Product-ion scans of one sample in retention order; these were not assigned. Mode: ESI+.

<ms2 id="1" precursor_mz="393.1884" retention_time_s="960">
<mass_to_charge>393.188 315.141 376.259 119.086 316.145 377.263 149.024 275.110 197.063 120.089</mass_to_charge>
<i>999 909 536 518 213 131 97 90 71 52</i>
</ms2>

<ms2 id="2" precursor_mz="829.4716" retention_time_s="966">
<mass_to_charge>244.133 134.097 262.144 245.137 234.149 362.196 263.147 135.100 264.268 216.138</mass_to_charge>
<i>999 609 576 196 173 141 116 64 56 56</i>
</ms2>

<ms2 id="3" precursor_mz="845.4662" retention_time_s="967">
<mass_to_charge>244.133 134.097 262.144 245.137 234.149 362.196 184.074 263.147 60.057 135.100</mass_to_charge>
<i>999 582 560 202 176 145 103 98 79 52</i>
</ms2>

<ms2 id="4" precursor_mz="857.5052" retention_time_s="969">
<mass_to_charge>244.133 134.097 262.144 245.137 74.097 263.147 234.148 362.197 135.100 363.200</mass_to_charge>
<i>999 680 560 290 287 184 179 130 113 72</i>
</ms2>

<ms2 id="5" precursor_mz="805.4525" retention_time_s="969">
<mass_to_charge>244.133 245.137 262.144 263.147 134.097 246.139 264.150 135.100 645.313 363.200</mass_to_charge>
<i>999 915 616 543 500 323 236 224 159 138</i>
</ms2>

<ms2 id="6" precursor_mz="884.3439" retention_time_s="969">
<mass_to_charge>244.133 262.144 134.097 245.137 263.147 234.149 362.196 523.280 577.200 623.332</mass_to_charge>
<i>999 583 257 173 116 109 96 85 64 62</i>
</ms2>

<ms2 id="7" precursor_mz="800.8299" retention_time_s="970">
<mass_to_charge>244.133 134.097 262.144 234.149 362.196 245.137 263.147 216.139 135.100 523.281</mass_to_charge>
<i>999 641 586 195 167 120 72 44 42 38</i>
</ms2>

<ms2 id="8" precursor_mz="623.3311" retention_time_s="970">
<mass_to_charge>134.097 262.144 244.133 362.196 234.149 135.100 263.147 180.102 357.278 245.137</mass_to_charge>
<i>999 501 258 232 200 91 78 56 55 51</i>
</ms2>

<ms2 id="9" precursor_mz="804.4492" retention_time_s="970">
<mass_to_charge>244.133 245.137 262.144 134.097 263.147 234.149 135.100 246.139 362.196 363.200</mass_to_charge>
<i>999 632 623 455 384 168 144 115 96 92</i>
</ms2>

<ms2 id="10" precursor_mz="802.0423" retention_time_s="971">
<mass_to_charge>244.133 262.144 134.097 245.137 234.149 263.147 362.196 523.280 623.332 216.139</mass_to_charge>
<i>999 624 357 183 138 121 118 66 41 34</i>
</ms2>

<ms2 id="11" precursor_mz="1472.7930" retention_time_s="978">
<mass_to_charge>134.097 262.144 395.233 216.138 244.133 135.100 119.074</mass_to_charge>
<i>999 137 109 103 82 60 55</i>
</ms2>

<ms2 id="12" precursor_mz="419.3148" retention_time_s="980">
<mass_to_charge>149.024 71.087 85.102 57.071 376.260 150.027 72.090 167.034 377.261 89.061</mass_to_charge>
<i>999 950 558 318 251 74 51 45 36 36</i>
</ms2>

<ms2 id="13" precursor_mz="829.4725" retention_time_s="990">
<mass_to_charge>244.133 134.097 262.144 264.269 234.149 73.066 245.137 362.196 263.147 135.100</mass_to_charge>
<i>999 660 559 188 184 177 166 147 99 65</i>
</ms2>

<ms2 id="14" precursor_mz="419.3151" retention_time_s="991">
<mass_to_charge>149.024 71.087 85.102 57.071 376.259 150.027 72.090 167.034 171.138</mass_to_charge>
<i>999 874 472 306 221 97 53 39 32</i>
</ms2>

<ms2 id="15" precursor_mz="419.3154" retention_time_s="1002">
<mass_to_charge>71.087 149.024 85.102 57.071 376.259 227.201 150.027 72.090 167.034 86.105</mass_to_charge>
<i>999 878 585 337 162 87 77 58 51 37</i>
</ms2>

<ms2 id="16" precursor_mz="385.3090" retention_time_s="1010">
<mass_to_charge>385.306 95.086 109.102 149.133 87.045 135.117 89.061 81.071 121.102 215.180</mass_to_charge>
<i>999 417 369 369 350 339 330 329 301 290</i>
</ms2>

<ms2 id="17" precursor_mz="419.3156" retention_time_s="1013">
<mass_to_charge>71.087 149.024 85.102 57.071 376.259 150.027 167.034 72.090 81.034 109.102</mass_to_charge>
<i>999 965 532 327 182 85 51 51 42 30</i>
</ms2>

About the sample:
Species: Fusarium fujikuroi
MS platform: Q Exactive
Study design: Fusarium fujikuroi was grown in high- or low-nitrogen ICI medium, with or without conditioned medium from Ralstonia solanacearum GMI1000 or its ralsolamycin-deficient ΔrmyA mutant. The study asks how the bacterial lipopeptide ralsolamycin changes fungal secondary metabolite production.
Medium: high-nitrogen ICI medium (60 mM NH4NO3)
Material: culture extract
Treatment: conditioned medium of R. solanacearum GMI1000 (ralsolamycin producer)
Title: Fusarium
Accession: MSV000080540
